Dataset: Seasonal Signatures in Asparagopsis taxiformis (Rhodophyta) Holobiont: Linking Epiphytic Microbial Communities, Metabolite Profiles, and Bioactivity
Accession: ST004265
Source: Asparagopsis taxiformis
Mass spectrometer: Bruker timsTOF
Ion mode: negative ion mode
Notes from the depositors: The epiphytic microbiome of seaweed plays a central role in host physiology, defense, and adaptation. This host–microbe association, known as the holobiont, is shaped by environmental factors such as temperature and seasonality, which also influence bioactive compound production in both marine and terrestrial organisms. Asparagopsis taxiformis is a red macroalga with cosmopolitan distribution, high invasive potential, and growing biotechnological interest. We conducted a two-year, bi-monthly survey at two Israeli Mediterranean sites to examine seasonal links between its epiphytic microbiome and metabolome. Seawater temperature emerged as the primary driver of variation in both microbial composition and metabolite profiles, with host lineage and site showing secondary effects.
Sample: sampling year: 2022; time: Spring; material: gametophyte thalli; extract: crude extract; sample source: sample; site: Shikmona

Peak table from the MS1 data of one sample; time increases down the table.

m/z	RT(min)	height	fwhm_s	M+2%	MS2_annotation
219.0149	0.43	1.0e5	5	-
201.0045	0.43	4.3e4	5	-
146.0460	0.43	3.6e4	9	-
272.9727	0.43	3.4e4	5	-
168.0335	0.43	1.9e4	12	-
191.0200	0.43	1.8e4	9	-
178.9776	0.43	1.5e4	15	-
193.0722	0.43	1.3e4	5	-
135.0301	0.43	1.3e4	7	-
129.0195	0.43	8.5e3	11	-
331.1155	0.43	6.1e3	9	-
287.1256	0.43	5.6e3	13	-
253.0932	0.46	1.9e6	15	-
141.0171	0.46	5.7e5	7	-
223.0205	0.46	1.4e5	7	-
116.9726	0.46	1.2e5	7	-
228.8977	0.46	1.0e5	9	-
226.8999	0.46	9.7e4	9	-
182.9502	0.46	4.5e4	7	-
284.7339	0.46	4.5e4	5	-
243.0991	0.46	4.4e4	11	-
305.0237	0.46	4.4e4	7	-
240.7840	0.46	4.2e4	7	-
198.9759	0.46	4.2e4	5	-
286.7321	0.46	4.2e4	5	-
206.9948	0.46	4.0e4	9	-
118.9696	0.46	3.7e4	7	-
242.9253	0.46	3.6e4	7	-
244.9234	0.46	3.4e4	7	-
330.8062	0.46	3.2e4	5	-
242.7816	0.46	2.8e4	7	-
156.9911	0.46	2.5e4	11	-
220.8788	0.46	2.4e4	7	-
196.8340	0.46	2.3e4	5	-
280.9792	0.46	2.2e4	5	-
128.0355	0.46	2.2e4	9	-
277.0063	0.46	2.1e4	11	-
260.9445	0.46	2.1e4	5	-
160.8431	0.46	2.1e4	7	-
388.6396	0.46	2.0e4	7	-
218.8813	0.46	2.0e4	7	-
258.9466	0.46	1.8e4	5	-
238.7861	0.46	1.8e4	7	-
328.8087	0.46	1.7e4	5	-
434.7121	0.46	1.6e4	5	-
238.9943	0.46	1.5e4	9	-
332.8042	0.46	1.5e4	5	-
200.9730	0.46	1.5e4	5	-
282.7358	0.46	1.4e4	5	-
344.6900	0.46	1.4e4	5	-
184.9473	0.46	1.4e4	7	-
298.7428	0.46	1.4e4	5	-
326.9270	0.46	1.3e4	7	-
387.0267	0.46	1.3e4	7	-
284.8589	0.46	1.3e4	7	-
342.6921	0.46	1.3e4	5	-
288.9978	0.46	1.2e4	7	-
432.7135	0.46	1.2e4	5	-
194.8364	0.46	1.2e4	7	-
324.9288	0.46	1.1e4	7	-
388.7646	0.46	1.1e4	7	-
325.1021	0.46	1.0e4	9	-
201.9909	0.46	1.0e4	5	-
158.8453	0.46	1.0e4	7	-
161.0105	0.46	9.1e3	15	-
206.0108	0.46	9.1e3	9	-
390.7628	0.46	8.1e3	7	-
209.0044	0.46	7.8e3	11	-
325.0233	0.46	7.7e3	9	-
264.9537	0.46	7.5e3	7	-
323.0248	0.46	7.3e3	11	-
301.0579	0.46	6.9e3	7	-
130.0622	0.46	5.8e3	11	-
124.9915	0.49	1.5e6	11	5
333.0196	0.49	6.3e5	7	99
182.8252	0.49	5.6e5	9	-
289.0702	0.49	4.1e5	9	33
436.9257	0.49	3.9e5	7	49
392.9759	0.49	3.4e5	7	25
180.8272	0.49	3.0e5	9	-
184.8230	0.49	2.8e5	9	-
390.9781	0.49	2.8e5	7	-
138.8753	0.49	2.2e5	7	-
434.9277	0.49	1.9e5	7	-
136.8776	0.49	1.7e5	7	-
160.9221	0.49	1.4e5	9	-
162.9202	0.49	1.3e5	9	-
124.0075	0.49	1.1e5	11	-
347.0288	0.49	8.5e4	7	69
691.0264	0.49	8.2e4	7	52
647.0770	0.49	5.9e4	7	27
152.0389	0.49	5.4e4	9	-
140.8727	0.49	5.4e4	7	-
270.9464	0.49	5.3e4	9	-
154.9312	0.49	5.0e4	9	-
507.1937	0.49	5.0e4	11	-	C18H35O16-
645.0789	0.49	4.1e4	7	-
689.0282	0.49	4.1e4	7	-
371.0729	0.49	3.9e4	7	-
106.9809	0.49	3.7e4	11	-
